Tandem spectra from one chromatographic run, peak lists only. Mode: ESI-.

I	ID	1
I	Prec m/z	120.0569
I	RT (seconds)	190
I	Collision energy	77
mz:120.0568 int:7
mz:79.9574 int:6
mz:61.9883 int:100
//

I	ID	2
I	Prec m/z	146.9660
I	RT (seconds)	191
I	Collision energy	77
mz:61.9884 int:100
//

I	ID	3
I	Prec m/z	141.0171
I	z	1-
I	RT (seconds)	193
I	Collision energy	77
mz:59.0139 int:100
//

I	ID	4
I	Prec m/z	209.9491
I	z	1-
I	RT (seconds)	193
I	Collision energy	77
mz:209.9491 int:29
mz:124.9915 int:11
mz:61.9884 int:100
//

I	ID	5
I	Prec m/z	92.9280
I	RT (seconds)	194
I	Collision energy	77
mz:92.9280 int:100
mz:68.0041 int:1
mz:65.0145 int:1
mz:40.0585 int:1
//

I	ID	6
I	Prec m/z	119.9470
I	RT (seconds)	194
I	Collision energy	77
mz:119.9471 int:6
mz:61.9884 int:100
//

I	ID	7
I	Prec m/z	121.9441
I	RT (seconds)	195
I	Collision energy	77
mz:121.9441 int:7
mz:79.9574 int:5
mz:75.0637 int:13
mz:61.9884 int:100
//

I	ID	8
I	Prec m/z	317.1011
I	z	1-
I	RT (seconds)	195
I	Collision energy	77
mz:260.2249 int:19
mz:196.7969 int:21
mz:152.8838 int:43
mz:129.1016 int:19
mz:124.9918 int:19
mz:119.9469 int:20
mz:94.9252 int:45
mz:92.9282 int:28
mz:92.1108 int:19
mz:79.9575 int:25
mz:79.9307 int:20
mz:63.9027 int:20
mz:61.9884 int:100
mz:60.9294 int:22
mz:58.9861 int:23
//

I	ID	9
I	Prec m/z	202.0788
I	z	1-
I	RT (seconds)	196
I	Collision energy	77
mz:197.8434 int:4
mz:159.0325 int:4
mz:158.0624 int:7
mz:144.8698 int:100
mz:121.0297 int:5
mz:108.9022 int:14
mz:97.9427 int:4
mz:94.9255 int:6
mz:92.9281 int:9
mz:77.9556 int:4
mz:59.9636 int:4
mz:59.0138 int:33
mz:48.9707 int:5
//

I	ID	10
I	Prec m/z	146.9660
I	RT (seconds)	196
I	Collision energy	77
mz:61.9884 int:100
//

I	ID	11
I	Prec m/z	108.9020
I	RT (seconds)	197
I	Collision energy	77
mz:108.9020 int:100
mz:99.0149 int:3
mz:81.0459 int:7
mz:61.9236 int:3
mz:47.0368 int:3
//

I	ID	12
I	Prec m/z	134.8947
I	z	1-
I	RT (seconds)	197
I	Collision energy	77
mz:134.8947 int:100
mz:109.9422 int:3
mz:108.0316 int:1
mz:107.0504 int:1
mz:99.9258 int:12
mz:92.0255 int:1
mz:66.0098 int:2
mz:65.0146 int:1
mz:61.9884 int:1
//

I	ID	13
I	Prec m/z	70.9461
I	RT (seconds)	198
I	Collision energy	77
mz:70.9461 int:100
mz:43.0190 int:4
mz:41.0033 int:7
//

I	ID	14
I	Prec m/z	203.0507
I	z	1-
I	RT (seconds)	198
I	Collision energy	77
mz:168.1593 int:12
mz:144.8699 int:100
mz:115.9732 int:12
mz:110.9903 int:14
mz:101.0235 int:13
mz:94.9253 int:31
//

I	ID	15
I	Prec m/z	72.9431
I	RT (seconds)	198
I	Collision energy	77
mz:72.9432 int:100
mz:55.5264 int:3
mz:54.3923 int:3
mz:53.8822 int:3
mz:52.3019 int:3
mz:50.0359 int:3
mz:47.8576 int:3
mz:44.9982 int:20
mz:43.1645 int:3
mz:42.8293 int:3
//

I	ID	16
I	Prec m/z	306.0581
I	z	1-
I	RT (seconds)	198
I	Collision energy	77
mz:61.9884 int:100
//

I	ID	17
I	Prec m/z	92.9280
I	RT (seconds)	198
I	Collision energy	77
mz:93.0095 int:1
mz:92.9280 int:100
//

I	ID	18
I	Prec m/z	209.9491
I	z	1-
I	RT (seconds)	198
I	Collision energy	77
mz:209.9491 int:28
mz:61.9884 int:100
//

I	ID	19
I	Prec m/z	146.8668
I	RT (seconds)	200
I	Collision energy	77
mz:146.8669 int:100
mz:68.9782 int:2
mz:61.9884 int:54
mz:45.9934 int:3
//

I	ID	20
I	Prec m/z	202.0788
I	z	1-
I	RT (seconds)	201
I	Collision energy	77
mz:167.8345 int:14
mz:144.8700 int:59
mz:121.0628 int:14
mz:103.9882 int:14
mz:94.9252 int:100
mz:94.0663 int:13
mz:92.9281 int:24
mz:86.9489 int:14
//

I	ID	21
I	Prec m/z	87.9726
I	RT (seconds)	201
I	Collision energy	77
mz:70.9462 int:100
//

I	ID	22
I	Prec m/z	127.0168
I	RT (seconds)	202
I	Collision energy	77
mz:114.4756 int:52
mz:55.1101 int:41
mz:49.2416 int:45
mz:46.4107 int:45
mz:41.9986 int:100
//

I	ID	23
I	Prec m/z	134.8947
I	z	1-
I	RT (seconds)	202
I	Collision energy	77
mz:134.8948 int:100
mz:109.9422 int:1
mz:108.0400 int:1
mz:107.0504 int:1
mz:99.9258 int:13
mz:92.0255 int:1
mz:66.0097 int:2
//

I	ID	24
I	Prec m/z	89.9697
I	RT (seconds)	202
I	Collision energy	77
mz:72.9433 int:100
mz:57.5353 int:33
mz:42.0980 int:38
//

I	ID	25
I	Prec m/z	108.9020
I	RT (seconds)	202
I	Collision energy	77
mz:108.9020 int:100
mz:95.9937 int:6
mz:84.8828 int:6
mz:72.9433 int:15
//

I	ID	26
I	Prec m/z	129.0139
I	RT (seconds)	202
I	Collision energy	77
mz:123.9182 int:20
mz:70.9461 int:43
mz:60.0091 int:97
mz:56.8949 int:18
mz:45.9934 int:100
mz:41.9986 int:25
//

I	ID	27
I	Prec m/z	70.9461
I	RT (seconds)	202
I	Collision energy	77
mz:70.9461 int:100
mz:64.7949 int:2
mz:62.0518 int:2
mz:57.8203 int:2
mz:43.9436 int:2
mz:42.5410 int:2
mz:41.8563 int:3
mz:41.0033 int:3
//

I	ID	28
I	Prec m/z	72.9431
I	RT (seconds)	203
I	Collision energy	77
mz:72.9432 int:100
mz:70.1878 int:3
mz:66.2830 int:3
mz:54.2223 int:3
mz:52.1897 int:3
mz:44.9983 int:18
//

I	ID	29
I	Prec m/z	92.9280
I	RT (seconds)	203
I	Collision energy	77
mz:92.9281 int:100
mz:74.1031 int:1
mz:65.9987 int:1
mz:65.0146 int:1
//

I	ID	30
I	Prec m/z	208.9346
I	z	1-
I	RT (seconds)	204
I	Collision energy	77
mz:165.0420 int:100
mz:154.9478 int:51
mz:121.0303 int:60
mz:96.0417 int:35
mz:92.8908 int:33
mz:76.9704 int:35
//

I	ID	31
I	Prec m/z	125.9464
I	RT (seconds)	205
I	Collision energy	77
mz:95.9523 int:18
mz:72.9432 int:100
mz:70.9461 int:56
mz:65.9986 int:15
mz:60.9063 int:9
mz:41.9986 int:23
mz:41.0146 int:20
//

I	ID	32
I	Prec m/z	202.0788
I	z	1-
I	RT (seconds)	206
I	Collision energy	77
mz:144.8704 int:59
mz:135.0228 int:44
mz:108.8503 int:44
mz:96.9224 int:79
mz:94.9252 int:100
//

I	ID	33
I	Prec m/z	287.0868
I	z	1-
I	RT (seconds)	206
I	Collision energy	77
mz:233.9251 int:43
mz:232.9238 int:46
mz:80.0557 int:27
mz:61.9884 int:100
mz:59.0139 int:40
//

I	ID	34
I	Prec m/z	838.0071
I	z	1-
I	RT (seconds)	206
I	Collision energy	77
mz:490.4895 int:18
mz:464.9861 int:26
mz:463.9875 int:23
mz:462.9894 int:36
mz:461.9902 int:17
mz:437.4859 int:18
mz:436.4875 int:26
mz:435.4890 int:18
mz:411.9826 int:14
mz:409.9855 int:26
mz:408.9860 int:13
mz:407.9883 int:16
mz:356.9823 int:14
mz:303.9795 int:22
mz:302.9807 int:13
mz:301.9827 int:25
mz:250.9764 int:13
mz:248.9792 int:26
mz:197.9731 int:23
mz:195.9761 int:47
mz:193.9791 int:35
mz:144.9699 int:32
mz:142.9729 int:100
mz:140.9759 int:100
mz:125.9464 int:34
mz:123.9494 int:34
mz:89.9696 int:27
mz:87.9726 int:38
//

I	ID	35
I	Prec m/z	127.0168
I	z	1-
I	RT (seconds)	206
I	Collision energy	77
mz:127.0151 int:38
mz:100.0042 int:62
mz:98.0364 int:32
mz:41.9986 int:100
//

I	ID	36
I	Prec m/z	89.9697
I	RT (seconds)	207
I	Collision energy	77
mz:74.0924 int:35
mz:72.9432 int:100
mz:44.0223 int:35
//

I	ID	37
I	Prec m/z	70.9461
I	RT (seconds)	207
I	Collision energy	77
mz:70.9461 int:100
mz:58.1237 int:1
mz:56.7928 int:1
mz:53.3104 int:1
mz:47.4262 int:1
mz:41.0033 int:2
//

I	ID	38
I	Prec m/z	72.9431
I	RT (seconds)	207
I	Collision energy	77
mz:72.9432 int:100
mz:63.1223 int:2
mz:59.3122 int:2
mz:51.1328 int:1
mz:48.2317 int:2
mz:46.3511 int:2
mz:44.9982 int:9
mz:44.2332 int:2
mz:42.4437 int:2
mz:42.3414 int:2
mz:40.0848 int:1
//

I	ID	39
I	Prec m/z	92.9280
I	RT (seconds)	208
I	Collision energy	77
mz:92.9280 int:100
mz:68.9341 int:1
mz:66.0094 int:1
//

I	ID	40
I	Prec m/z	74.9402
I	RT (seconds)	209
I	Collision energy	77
mz:74.9402 int:100
mz:59.2758 int:15
mz:55.1216 int:17
mz:53.4741 int:15
mz:51.6428 int:17
mz:46.5219 int:16
//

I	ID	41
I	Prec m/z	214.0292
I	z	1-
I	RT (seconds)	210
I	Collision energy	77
mz:179.0560 int:31
mz:177.0415 int:29
mz:166.9500 int:27
mz:154.9477 int:29
mz:136.0413 int:29
mz:129.0198 int:38
mz:119.0354 int:28
mz:101.0246 int:100
mz:99.0092 int:30
mz:87.0087 int:39
mz:59.0139 int:35
//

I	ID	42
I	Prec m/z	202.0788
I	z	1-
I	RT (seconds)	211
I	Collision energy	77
mz:191.9186 int:34
mz:121.0887 int:57
mz:117.0578 int:40
mz:94.9251 int:100
//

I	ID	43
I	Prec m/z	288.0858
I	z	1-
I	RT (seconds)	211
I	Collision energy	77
mz:212.5484 int:13
mz:164.1918 int:16
mz:122.1737 int:14
mz:120.0419 int:12
mz:95.4039 int:13
mz:61.9883 int:100
mz:58.4688 int:13
mz:56.5620 int:13
//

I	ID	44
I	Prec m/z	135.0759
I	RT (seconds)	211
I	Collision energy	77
mz:135.0760 int:100
mz:115.0858 int:4
mz:109.9421 int:23
mz:108.0399 int:8
mz:100.9257 int:5
mz:99.9259 int:76
mz:93.0286 int:4
mz:92.0254 int:14
mz:66.0099 int:14
mz:65.0145 int:7
//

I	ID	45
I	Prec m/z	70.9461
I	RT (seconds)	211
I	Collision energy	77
mz:70.9461 int:100
mz:63.1680 int:3
mz:46.0014 int:3
mz:42.5119 int:3
mz:42.2269 int:2
mz:41.0033 int:4
mz:40.6123 int:3
//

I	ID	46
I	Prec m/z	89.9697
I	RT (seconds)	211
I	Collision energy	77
mz:72.9433 int:100
mz:70.9727 int:40
mz:70.0241 int:34
mz:44.0223 int:74
mz:43.0190 int:43
//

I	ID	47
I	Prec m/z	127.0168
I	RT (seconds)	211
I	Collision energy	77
mz:127.0152 int:47
mz:72.0284 int:31
mz:46.0522 int:31
mz:41.9986 int:100
//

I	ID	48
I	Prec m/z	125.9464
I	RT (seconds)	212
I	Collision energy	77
mz:92.9403 int:11
mz:83.0035 int:14
mz:76.0159 int:16
mz:72.9431 int:100
mz:70.9462 int:41
mz:65.9985 int:17
mz:60.0156 int:12
mz:41.9986 int:44
mz:41.0146 int:41
//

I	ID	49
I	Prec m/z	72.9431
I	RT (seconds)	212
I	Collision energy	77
mz:72.9432 int:100
mz:67.2564 int:4
mz:47.9962 int:4
mz:46.6219 int:4
mz:44.9982 int:19
//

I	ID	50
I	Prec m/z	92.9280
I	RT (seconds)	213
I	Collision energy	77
mz:92.9281 int:100
mz:88.9518 int:1
mz:70.9647 int:1
mz:65.0146 int:1
//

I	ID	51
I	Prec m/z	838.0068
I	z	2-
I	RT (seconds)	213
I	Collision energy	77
mz:517.9893 int:42
mz:516.9912 int:52
mz:515.9915 int:45
mz:490.4888 int:58
mz:489.4907 int:49
mz:488.4918 int:40
mz:464.9863 int:65
mz:463.9875 int:58
mz:462.9891 int:96
mz:461.9896 int:39
mz:460.9921 int:31
mz:437.4857 int:33
mz:436.4878 int:34
mz:435.4886 int:37
mz:409.9861 int:78
mz:407.9889 int:44
mz:356.9825 int:42
mz:355.9837 int:35
mz:354.9853 int:37
mz:330.4813 int:71
mz:329.4825 int:90
mz:328.4845 int:56
mz:303.9798 int:60
mz:301.9827 int:64
mz:248.9793 int:38
mz:197.9731 int:37
mz:195.9762 int:100
mz:193.9791 int:69
//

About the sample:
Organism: Mus musculus
MS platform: Thermo orbitrap exploris 240
Study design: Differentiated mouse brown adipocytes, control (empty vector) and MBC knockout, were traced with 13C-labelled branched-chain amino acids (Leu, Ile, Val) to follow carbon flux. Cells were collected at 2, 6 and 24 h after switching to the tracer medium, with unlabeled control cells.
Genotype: MBC knockout
Material: differentiated brown adipocytes
Treatment: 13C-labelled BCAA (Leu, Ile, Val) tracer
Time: 6 h
Sample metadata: Cell
Title: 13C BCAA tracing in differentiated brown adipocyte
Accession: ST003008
